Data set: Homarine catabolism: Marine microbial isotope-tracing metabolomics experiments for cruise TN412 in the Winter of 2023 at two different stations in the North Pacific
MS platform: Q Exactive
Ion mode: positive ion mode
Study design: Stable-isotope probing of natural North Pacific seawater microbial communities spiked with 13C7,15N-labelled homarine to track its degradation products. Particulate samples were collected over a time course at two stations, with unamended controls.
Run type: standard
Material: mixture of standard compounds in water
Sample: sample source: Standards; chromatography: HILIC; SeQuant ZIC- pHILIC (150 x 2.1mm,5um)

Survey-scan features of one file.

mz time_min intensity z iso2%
73.077 9.03 5.6e5 - -
110.072 9.03 4.2e5 - -
137.082 9.03 3.9e5 - -
122.072 9.03 3.9e5 - -
140.082 9.03 3.8e5 - -
101.071 9.03 3.5e5 - -
97.077 9.03 3.3e5 - -
123.067 9.03 3.1e5 - -
152.057 9.06 2.1e7 1 -
122.081 9.06 5.0e5 - -
153.054 9.06 3.6e5 - -
118.065 9.18 1.2e6 - -
104.071 9.26 3.1e6 1 -
213.099 9.26 1.3e6 - -
88.076 9.26 4.2e5 - -
140.038 9.27 5.2e6 1 5
62.061 9.27 5.0e5 - -
98.072 9.30 5.1e6 - -
112.087 9.30 4.2e6 - -
73.077 9.30 3.9e6 - -
97.077 9.30 2.2e6 - -
101.071 9.30 1.9e6 - -
137.082 9.30 1.9e6 - -
140.082 9.30 1.8e6 - -
110.072 9.30 1.8e6 - -
124.087 9.30 1.4e6 1 -
122.072 9.30 1.4e6 - -
126.066 9.30 1.3e6 - -
151.098 9.30 1.2e6 - -
123.067 9.30 1.2e6 - -
136.087 9.30 1.0e6 - -
149.082 9.30 8.7e5 - -
95.061 9.30 8.0e5 - -
83.061 9.30 7.9e5 - -
84.056 9.30 7.9e5 - -
190.108 9.30 7.6e5 - -
92.037 9.30 7.0e5 - -
150.078 9.30 6.2e5 - -
113.071 9.30 6.2e5 - -
152.082 9.30 6.2e5 - -
85.077 9.30 6.1e5 - -
125.071 9.30 5.9e5 - -
125.082 9.30 5.9e5 - -
117.066 9.30 5.6e5 - -
164.093 9.30 5.4e5 - -
111.092 9.30 5.1e5 - -
99.056 9.30 5.1e5 - -
138.066 9.30 5.0e5 - -
156.077 9.30 5.0e5 - -
128.082 9.30 4.5e5 - -
166.098 9.30 4.5e5 - -
86.061 9.30 4.3e5 - -
114.067 9.30 4.2e5 - -
165.114 9.30 4.0e5 - -
111.056 9.30 3.9e5 - -
109.076 9.30 3.9e5 - -
232.120 9.30 3.7e5 - -
108.056 9.30 3.6e5 - -
100.051 9.30 3.6e5 - -
176.093 9.30 3.6e5 - -
207.124 9.30 3.4e5 - -
89.072 9.30 3.1e5 - -
195.088 9.30 2.9e5 - -
127.087 9.30 2.9e5 - -
198.124 9.40 3.1e6 1 -
86.061 9.40 3.4e5 - -
98.072 9.41 9.7e5 - -
112.087 9.41 6.9e5 - -
73.077 9.41 4.6e5 - -
110.072 9.41 4.2e5 - -
122.072 9.41 3.5e5 - -
140.082 9.41 3.5e5 - -
137.082 9.41 3.5e5 - -
97.077 9.41 3.4e5 - -
101.071 9.41 3.0e5 - -
123.067 9.41 2.8e5 - -
370.056 9.44 1.3e6 1 14
154.134 9.46 7.6e5 1 -
85.077 9.61 3.1e5 - -
212.095 9.64 1.8e7 - -
295.129 9.64 8.3e6 1 2
114.092 9.64 3.9e5 - -
120.081 9.66 4.2e5 - -
85.077 9.71 3.1e5 - -
306.081 9.74 8.8e5 1 -
284.099 9.77 5.9e6 1 1
152.057 9.77 5.1e6 1 -
125.082 9.87 3.0e5 - -
73.077 9.89 4.4e6 - -
98.072 9.89 4.2e6 - -
101.071 9.89 2.3e6 - -
97.077 9.89 1.6e6 - -
110.072 9.89 1.2e6 - -
137.082 9.89 1.2e6 - -
140.082 9.89 1.2e6 - -
124.087 9.89 9.9e5 - -
82.014 9.89 9.5e5 - -
102.067 9.89 8.9e5 - -
126.066 9.89 8.6e5 - -
122.072 9.89 8.4e5 - -
94.046 9.89 8.2e5 - -
123.067 9.89 8.1e5 - -
83.061 9.89 7.9e5 - -
84.056 9.89 7.6e5 - -
151.098 9.89 7.0e5 - -
136.087 9.89 6.0e5 - -
95.061 9.89 5.7e5 - -
99.067 9.89 5.5e5 - -
117.066 9.89 5.3e5 - -
85.077 9.89 5.3e5 - -
149.082 9.89 5.0e5 - -
113.071 9.89 4.7e5 - -
112.051 9.89 4.4e5 - -
163.098 9.89 4.3e5 - -
99.056 9.89 4.0e5 - -
125.071 9.89 4.0e5 - -
86.061 9.89 3.9e5 - -
150.078 9.89 3.9e5 - -
156.077 9.89 3.7e5 - -
152.082 9.89 3.7e5 - -
166.098 9.89 3.6e5 - -
89.072 9.89 3.3e5 - -
75.056 9.89 3.2e5 - -
111.092 9.89 3.2e5 - -
138.066 9.89 3.0e5 - -
100.051 9.89 3.0e5 - -
62.061 10.00 5.5e5 - -
124.041 10.06 1.0e6 - -
92.037 10.06 6.9e5 - -
134.106 10.06 3.2e5 - -
143.082 10.12 1.2e8 1 -
132.102 10.12 9.2e7 1 -
97.077 10.12 1.7e6 1 -
144.079 10.12 8.7e5 - -
133.099 10.12 3.5e5 - -
451.116 10.13 3.9e5 - -
145.087 10.18 2.8e5 - -
98.072 10.22 1.9e6 - -
112.087 10.22 1.5e6 - -
73.077 10.22 1.4e6 - -
101.071 10.22 7.8e5 - -
110.072 10.22 7.6e5 - -
140.082 10.22 6.8e5 - -
137.082 10.22 6.5e5 - -
122.072 10.22 5.8e5 - -
126.066 10.22 4.8e5 - -
95.061 10.22 3.6e5 - -
84.056 10.22 3.3e5 - -
425.177 10.29 1.2e6 1 -
146.118 10.36 3.2e7 1 -
87.045 10.36 2.7e6 - -
156.033 10.36 2.4e6 - -
786.165 10.36 7.3e5 1 10
135.048 10.38 7.7e7 1 5
136.047 10.38 5.8e5 - -
138.022 10.38 4.5e5 - -
63.027 10.38 3.1e5 - -
98.072 10.41 3.3e6 - -
112.087 10.41 2.6e6 - -
73.077 10.41 2.5e6 - -
118.087 10.41 1.6e6 - -
137.082 10.41 1.4e6 - -
97.077 10.41 1.3e6 - -
140.082 10.41 1.2e6 - -
110.072 10.41 1.2e6 - -
101.071 10.41 1.1e6 - -
122.072 10.41 1.0e6 - -
126.066 10.41 9.8e5 - -
124.087 10.41 9.4e5 - -
94.046 10.41 9.0e5 - -
112.051 10.41 5.6e5 - -
95.061 10.41 5.4e5 - -
84.056 10.41 5.3e5 - -
99.067 10.41 5.3e5 - -
113.071 10.41 4.1e5 - -
138.066 10.41 4.1e5 - -
125.082 10.41 4.0e5 - -
99.056 10.41 4.0e5 - -
117.066 10.41 3.9e5 - -
166.098 10.41 3.5e5 - -
85.077 10.41 3.5e5 - -
128.082 10.41 3.5e5 - -
125.071 10.41 3.4e5 - -
165.114 10.41 3.3e5 - -
139.098 10.41 3.1e5 - -
176.093 10.41 3.1e5 - -
277.090 10.46 3.6e6 1 2
272.134 10.46 2.1e6 1 -
457.112 10.46 8.2e5 - -
300.165 10.46 3.1e5 1 -
255.108 10.47 7.1e5 - -
93.055 10.47 3.0e5 - -
73.077 10.49 3.4e6 - -
98.072 10.49 2.6e6 - -
112.087 10.49 1.6e6 - -
101.071 10.49 1.6e6 - -
97.077 10.49 8.5e5 - -
140.082 10.49 7.6e5 - -
110.072 10.49 6.6e5 - -
126.066 10.49 5.6e5 - -
